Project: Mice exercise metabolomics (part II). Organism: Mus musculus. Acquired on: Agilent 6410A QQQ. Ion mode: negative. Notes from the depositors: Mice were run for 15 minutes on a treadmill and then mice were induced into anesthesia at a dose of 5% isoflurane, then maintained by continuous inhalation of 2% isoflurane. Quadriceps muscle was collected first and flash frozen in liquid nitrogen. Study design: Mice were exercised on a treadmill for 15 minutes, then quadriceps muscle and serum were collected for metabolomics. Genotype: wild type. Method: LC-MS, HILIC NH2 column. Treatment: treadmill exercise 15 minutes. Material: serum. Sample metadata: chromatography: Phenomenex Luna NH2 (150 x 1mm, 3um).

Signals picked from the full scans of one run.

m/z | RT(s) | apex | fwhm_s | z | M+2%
182.010 | 576 | 1.8e3 | 25 | - | -
210.932 | 576 | 1.5e3 | 28 | - | -
372.134 | 576 | 8.3e2 | 17 | - | -
675.422 | 576 | 8.1e2 | 27 | - | -
212.021 | 577 | 2.4e3 | 19 | - | -
703.190 | 577 | 1.7e3 | 34 | - | -
330.083 | 577 | 1.6e3 | 24 | - | -
195.039 | 577 | 1.5e3 | 10 | - | -
331.104 | 577 | 1.5e3 | 34 | - | -
325.019 | 577 | 1.3e3 | 7 | - | -
1185.736 | 577 | 1.3e3 | 10 | 1 | -
137.036 | 577 | 1.1e3 | 21 | - | -
258.148 | 577 | 1.0e3 | 12 | - | -
198.958 | 577 | 8.8e2 | 7 | - | -
208.935 | 578 | 3.6e3 | 19 | - | -
258.921 | 578 | 2.5e3 | 17 | - | -
689.440 | 578 | 2.1e3 | 30 | 1 | 37
209.024 | 578 | 1.7e3 | 17 | - | -
334.149 | 578 | 1.4e3 | 17 | - | -
593.371 | 578 | 1.4e3 | 6 | 2 | -
1187.750 | 578 | 1.3e3 | 10 | 1 | 36
592.363 | 578 | 1.3e3 | 9 | - | -
232.924 | 578 | 1.1e3 | 14 | - | -
235.042 | 578 | 1.0e3 | 31 | - | -
701.191 | 579 | 3.9e3 | 35 | - | -
312.909 | 579 | 1.2e3 | 14 | - | -
388.131 | 579 | 1.0e3 | 35 | - | -
130.064 | 580 | 1.1e3 | 15 | - | -
88.041 | 581 | 1.0e3 | 17 | - | -
180.989 | 581 | 9.0e2 | 15 | - | -
297.136 | 582 | 3.6e3 | 12 | - | -
217.119 | 582 | 2.3e3 | 24 | 1 | -
323.098 | 583 | 1.2e3 | 12 | - | -
300.037 | 584 | 2.2e3 | 7 | - | -
269.980 | 584 | 1.9e3 | 12 | - | -
205.018 | 584 | 1.8e3 | 14 | - | -
308.087 | 584 | 1.5e3 | 11 | - | -
702.194 | 584 | 1.3e3 | 35 | - | -
216.070 | 584 | 1.1e3 | 8 | - | -
392.960 | 584 | 1.1e3 | 6 | - | -
189.005 | 585 | 2.1e3 | 9 | - | -
162.840 | 585 | 1.4e3 | 36 | - | -
413.061 | 585 | 1.1e3 | 10 | - | -
535.171 | 585 | 8.2e2 | 9 | - | -
419.086 | 586 | 3.3e3 | 7 | - | -
195.811 | 586 | 2.0e3 | 42 | - | -
193.000 | 586 | 1.6e3 | 13 | - | -
136.893 | 586 | 1.3e3 | 12 | - | -
404.074 | 586 | 9.3e2 | 8 | - | -
405.072 | 587 | 2.4e3 | 9 | 1 | -
287.989 | 587 | 1.3e3 | 10 | - | -
92.929 | 587 | 1.1e3 | 24 | - | -
94.925 | 589 | 8.7e2 | 14 | - | -
148.991 | 590 | 3.8e3 | 13 | - | -
214.048 | 590 | 3.4e3 | 21 | - | -
223.015 | 590 | 1.9e3 | 16 | - | -
299.993 | 590 | 8.8e2 | 6 | - | -
412.989 | 593 | 1.0e3 | 12 | - | -
414.986 | 593 | 9.3e2 | 10 | - | -
160.842 | 594 | 1.4e3 | 44 | - | -
111.008 | 594 | 1.1e3 | 7 | - | -
371.006 | 595 | 1.4e3 | 12 | - | -
146.983 | 596 | 3.7e3 | 22 | - | -
222.013 | 596 | 2.7e3 | 8 | - | -
433.121 | 596 | 1.4e3 | 18 | - | -
476.153 | 596 | 1.1e3 | 11 | - | -
387.112 | 598 | 1.1e3 | 14 | - | -
315.110 | 598 | 9.7e2 | 20 | - | -
261.094 | 599 | 1.3e3 | 6 | - | -
387.116 | 599 | 1.1e3 | 20 | - | -
575.152 | 600 | 2.5e3 | 27 | - | -
301.095 | 600 | 1.7e3 | 22 | - | -
577.149 | 600 | 1.2e3 | 24 | - | -
648.216 | 601 | 2.7e3 | 21 | - | -
367.102 | 601 | 1.7e3 | 12 | - | -
321.116 | 602 | 8.6e2 | 9 | - | -
178.099 | 603 | 2.4e3 | 19 | - | -
364.130 | 603 | 2.4e3 | 20 | - | -
217.012 | 603 | 1.7e3 | 15 | - | -
910.320 | 603 | 1.1e3 | 20 | 1 | -
58.031 | 603 | 8.3e2 | 10 | - | -
275.093 | 604 | 2.6e3 | 21 | 1 | -
1041.402 | 605 | 3.4e3 | 14 | 1 | 26
171.028 | 606 | 3.6e3 | 43 | - | -
905.337 | 606 | 3.2e3 | 20 | 1 | 18
409.086 | 606 | 9.9e2 | 23 | - | -
151.051 | 607 | 2.4e3 | 22 | - | -
167.101 | 607 | 1.9e3 | 17 | - | -
315.045 | 607 | 1.7e3 | 34 | - | -
242.122 | 607 | 1.3e3 | 14 | - | -
504.228 | 608 | 1.2e3 | 18 | - | -
167.014 | 608 | 1.2e3 | 9 | - | -
181.048 | 609 | 2.7e3 | 6 | - | -
837.256 | 609 | 1.5e3 | 22 | - | -
839.253 | 609 | 9.3e2 | 23 | - | -
277.086 | 610 | 1.2e3 | 23 | - | -
279.069 | 610 | 1.1e3 | 8 | - | -
199.037 | 610 | 1.0e3 | 5 | - | -
137.035 | 610 | 1.0e3 | 7 | - | -
1167.442 | 610 | 9.8e2 | 17 | - | -
1083.389 | 611 | 2.4e3 | 16 | 1 | 53
307.103 | 611 | 1.1e3 | 8 | - | -
227.199 | 611 | 9.2e2 | 12 | - | -
241.215 | 611 | 9.1e2 | 17 | - | -
323.098 | 612 | 3.5e3 | 20 | - | -
203.105 | 612 | 1.6e3 | 23 | - | -
665.217 | 612 | 1.4e3 | 8 | - | -
332.105 | 612 | 1.2e3 | 20 | - | -
301.090 | 612 | 1.2e3 | 31 | - | -
309.082 | 612 | 1.1e3 | 15 | - | -
160.062 | 613 | 3.3e3 | 8 | - | -
258.080 | 613 | 1.2e3 | 10 | - | -
523.203 | 613 | 1.0e3 | 14 | 1 | -
879.240 | 614 | 2.2e3 | 12 | 1 | 65
621.131 | 614 | 8.3e2 | 13 | - | -
189.043 | 615 | 3.3e3 | 13 | 1 | -
665.213 | 615 | 1.3e3 | 16 | - | -
115.074 | 615 | 1.1e3 | 18 | - | -
199.172 | 615 | 8.4e2 | 24 | - | -
373.108 | 616 | 1.2e3 | 14 | - | -
371.006 | 616 | 1.1e3 | 22 | - | -
633.111 | 616 | 1.0e3 | 18 | - | -
262.099 | 616 | 9.8e2 | 22 | - | -
319.056 | 617 | 3.4e3 | 32 | - | -
201.047 | 617 | 2.2e3 | 10 | - | -
701.189 | 617 | 1.9e3 | 13 | 1 | -
356.035 | 617 | 1.4e3 | 21 | - | -
268.086 | 617 | 1.3e3 | 16 | - | -
145.060 | 617 | 1.1e3 | 26 | - | -
321.053 | 617 | 1.1e3 | 9 | - | -
216.088 | 617 | 9.1e2 | 5 | - | -
416.993 | 618 | 1.2e3 | 7 | - | -
377.014 | 619 | 2.0e3 | 30 | - | -
677.092 | 619 | 1.7e3 | 18 | - | -
129.018 | 619 | 1.2e3 | 16 | - | -
724.490 | 619 | 8.4e2 | 10 | - | -
939.199 | 619 | 8.2e2 | 14 | - | -
675.095 | 620 | 1.9e3 | 17 | - | -
275.097 | 620 | 1.3e3 | 15 | - | -
679.089 | 620 | 9.5e2 | 15 | - | -
733.049 | 620 | 8.5e2 | 16 | - | -
414.988 | 621 | 3.1e3 | 28 | - | -
212.024 | 621 | 1.4e3 | 13 | - | -
324.095 | 621 | 1.2e3 | 41 | - | -
268.089 | 621 | 1.1e3 | 7 | - | -
146.083 | 622 | 2.6e3 | 10 | - | -
472.946 | 622 | 1.6e3 | 25 | 1 | -
735.051 | 622 | 1.0e3 | 17 | - | -
430.966 | 622 | 9.0e2 | 33 | - | -
223.021 | 622 | 8.5e2 | 23 | - | -
458.226 | 623 | 2.9e3 | 9 | 1 | -
162.839 | 623 | 1.4e3 | 46 | - | -
203.103 | 623 | 1.1e3 | 15 | - | -
193.007 | 623 | 8.5e2 | 12 | - | -
316.115 | 623 | 8.4e2 | 10 | - | -
148.986 | 624 | 1.6e3 | 16 | - | -
298.990 | 624 | 1.2e3 | 26 | - | -
111.007 | 624 | 9.1e2 | 28 | - | -
227.200 | 624 | 8.3e2 | 16 | - | -
321.054 | 625 | 1.4e3 | 15 | - | -
470.950 | 625 | 1.2e3 | 30 | - | -
412.991 | 626 | 3.5e3 | 27 | 1 | -
197.808 | 626 | 2.7e3 | 46 | - | -
193.054 | 626 | 1.5e3 | 56 | - | -
274.053 | 626 | 1.2e3 | 6 | - | -
419.082 | 626 | 1.0e3 | 9 | - | -
413.074 | 626 | 9.2e2 | 30 | - | -
256.237 | 627 | 1.2e3 | 217 | - | -
416.994 | 628 | 1.3e3 | 16 | - | -
474.947 | 628 | 1.0e3 | 25 | - | -
436.970 | 629 | 1.1e3 | 27 | - | -
383.115 | 630 | 2.8e3 | 16 | 1 | -
134.897 | 630 | 2.4e3 | 51 | - | -
285.102 | 630 | 2.1e3 | 44 | - | -
205.019 | 630 | 1.4e3 | 26 | - | -
359.044 | 630 | 1.4e3 | 8 | - | -
379.014 | 630 | 1.3e3 | 30 | - | -
129.032 | 630 | 1.2e3 | 8 | - | -
181.025 | 631 | 2.7e3 | 26 | - | -
309.110 | 631 | 2.5e3 | 8 | - | -
143.107 | 631 | 1.2e3 | 9 | - | -
434.974 | 631 | 1.1e3 | 26 | - | -
130.992 | 631 | 1.0e3 | 53 | - | -
181.968 | 631 | 8.5e2 | 8 | - | -
216.099 | 633 | 3.0e3 | 16 | - | -
288.986 | 633 | 1.2e3 | 27 | - | -
270.976 | 634 | 1.7e3 | 26 | - | -
268.802 | 635 | 9.8e2 | 13 | - | -
274.054 | 636 | 1.6e3 | 21 | - | -
173.025 | 636 | 1.4e3 | 7 | - | -
256.235 | 636 | 9.7e2 | 7 | - | -
280.980 | 638 | 8.5e2 | 17 | - | -
233.001 | 639 | 1.0e3 | 26 | - | -
130.995 | 641 | 1.1e3 | 13 | - | -
180.926 | 641 | 9.4e2 | 16 | - | -
132.922 | 641 | 8.1e2 | 37 | - | -
176.046 | 642 | 1.4e3 | 88 | - | -
268.799 | 642 | 1.0e3 | 6 | - | -
248.049 | 642 | 9.6e2 | 5 | - | -
94.926 | 644 | 2.3e3 | 36 | - | -
